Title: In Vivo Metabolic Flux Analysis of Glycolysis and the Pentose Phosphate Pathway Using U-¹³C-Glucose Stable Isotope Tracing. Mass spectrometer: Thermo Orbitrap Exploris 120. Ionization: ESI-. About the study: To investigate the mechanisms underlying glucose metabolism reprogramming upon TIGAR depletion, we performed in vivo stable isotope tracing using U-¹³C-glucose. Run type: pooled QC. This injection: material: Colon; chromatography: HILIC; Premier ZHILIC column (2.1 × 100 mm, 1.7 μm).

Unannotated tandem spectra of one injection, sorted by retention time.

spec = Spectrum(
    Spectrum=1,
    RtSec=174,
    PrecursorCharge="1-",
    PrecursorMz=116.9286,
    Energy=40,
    peaks={66.010: 13, 74.025: 10, 90.010: 54, 100.926: 100}
)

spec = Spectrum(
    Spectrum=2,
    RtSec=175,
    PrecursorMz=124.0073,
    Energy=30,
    peaks={79.957: 50, 94.981: 10, 124.007: 100}
)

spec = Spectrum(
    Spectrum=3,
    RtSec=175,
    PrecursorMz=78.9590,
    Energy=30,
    peaks={51.073: 19, 78.959: 100}
)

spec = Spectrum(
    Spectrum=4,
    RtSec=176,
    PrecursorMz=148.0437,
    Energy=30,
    peaks={50.197: 89, 51.023: 98, 73.451: 100, 78.344: 99, 80.346: 90, 129.775: 98}
)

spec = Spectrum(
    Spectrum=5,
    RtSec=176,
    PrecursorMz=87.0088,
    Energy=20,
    peaks={50.073: 6, 55.692: 6, 87.009: 100}
)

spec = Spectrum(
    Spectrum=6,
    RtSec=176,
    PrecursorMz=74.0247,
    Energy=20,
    peaks={55.370: 4, 74.025: 100}
)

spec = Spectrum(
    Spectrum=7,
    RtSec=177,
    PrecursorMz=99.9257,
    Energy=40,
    peaks={99.926: 100}
)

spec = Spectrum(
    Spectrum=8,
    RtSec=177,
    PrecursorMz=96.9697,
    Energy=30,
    peaks={65.648: 20, 78.959: 100, 86.184: 22, 96.970: 62}
)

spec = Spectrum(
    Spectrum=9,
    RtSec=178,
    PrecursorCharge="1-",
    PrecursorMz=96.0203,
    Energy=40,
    peaks={69.009: 2, 69.798: 3, 96.020: 100}
)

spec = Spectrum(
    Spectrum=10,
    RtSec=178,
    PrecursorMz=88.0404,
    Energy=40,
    peaks={77.023: 3, 88.040: 100}
)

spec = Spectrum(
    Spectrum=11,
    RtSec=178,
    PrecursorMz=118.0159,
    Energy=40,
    peaks={90.010: 28, 100.926: 100, 118.016: 75}
)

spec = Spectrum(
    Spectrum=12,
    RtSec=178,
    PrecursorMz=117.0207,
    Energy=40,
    peaks={99.926: 100, 117.021: 14}
)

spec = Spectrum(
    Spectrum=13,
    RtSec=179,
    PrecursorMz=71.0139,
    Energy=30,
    peaks={71.014: 100}
)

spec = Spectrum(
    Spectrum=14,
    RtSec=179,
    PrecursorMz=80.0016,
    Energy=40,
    peaks={79.957: 7, 80.002: 100}
)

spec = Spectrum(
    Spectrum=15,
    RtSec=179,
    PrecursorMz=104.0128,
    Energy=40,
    peaks={55.731: 5, 58.831: 4, 59.442: 4, 75.092: 5, 77.427: 5, 78.450: 6, 104.013: 100}
)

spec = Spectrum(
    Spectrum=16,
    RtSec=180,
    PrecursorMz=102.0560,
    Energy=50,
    peaks={59.014: 74, 102.056: 100}
)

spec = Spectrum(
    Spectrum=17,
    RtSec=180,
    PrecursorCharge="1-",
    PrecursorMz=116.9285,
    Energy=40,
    peaks={66.010: 7, 90.010: 28, 100.926: 100}
)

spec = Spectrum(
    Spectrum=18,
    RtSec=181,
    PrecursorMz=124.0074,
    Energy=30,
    peaks={79.958: 33, 103.906: 9, 124.007: 100}
)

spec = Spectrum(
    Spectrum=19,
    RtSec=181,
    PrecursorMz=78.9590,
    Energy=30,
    peaks={57.077: 14, 78.959: 100}
)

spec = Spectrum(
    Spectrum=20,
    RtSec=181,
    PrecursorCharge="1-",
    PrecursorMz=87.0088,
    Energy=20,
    peaks={55.010: 9, 87.009: 100}
)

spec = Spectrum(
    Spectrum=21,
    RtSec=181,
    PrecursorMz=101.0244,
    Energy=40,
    peaks={55.019: 100, 101.025: 79}
)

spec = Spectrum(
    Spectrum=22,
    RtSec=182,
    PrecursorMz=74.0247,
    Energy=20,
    peaks={68.301: 4, 74.025: 100}
)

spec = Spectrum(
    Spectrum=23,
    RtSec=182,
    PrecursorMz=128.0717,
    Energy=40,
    peaks={128.035: 20, 128.072: 100}
)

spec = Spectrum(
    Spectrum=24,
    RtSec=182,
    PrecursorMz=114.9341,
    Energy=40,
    peaks={59.014: 3, 84.939: 4, 97.931: 22, 99.926: 8, 105.141: 2, 114.934: 100}
)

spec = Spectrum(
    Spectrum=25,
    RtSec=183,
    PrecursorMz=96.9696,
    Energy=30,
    peaks={78.959: 100, 96.970: 67}
)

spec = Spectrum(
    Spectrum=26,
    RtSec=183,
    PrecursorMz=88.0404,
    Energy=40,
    peaks={51.524: 4, 88.040: 100}
)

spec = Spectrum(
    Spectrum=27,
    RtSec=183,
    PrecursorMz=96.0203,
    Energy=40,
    peaks={56.778: 2, 67.134: 3, 96.020: 100}
)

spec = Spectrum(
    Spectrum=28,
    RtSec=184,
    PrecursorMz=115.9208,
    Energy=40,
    peaks={99.926: 36, 115.921: 100}
)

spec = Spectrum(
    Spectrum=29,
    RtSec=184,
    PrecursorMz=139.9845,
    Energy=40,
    peaks={59.014: 46, 69.971: 6, 76.023: 9, 86.941: 7, 95.935: 94, 135.137: 7, 139.985: 100}
)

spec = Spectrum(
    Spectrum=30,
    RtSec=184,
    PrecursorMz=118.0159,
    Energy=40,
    peaks={58.995: 4, 66.010: 6, 74.025: 5, 90.010: 32, 100.926: 99, 101.925: 4, 118.016: 100}
)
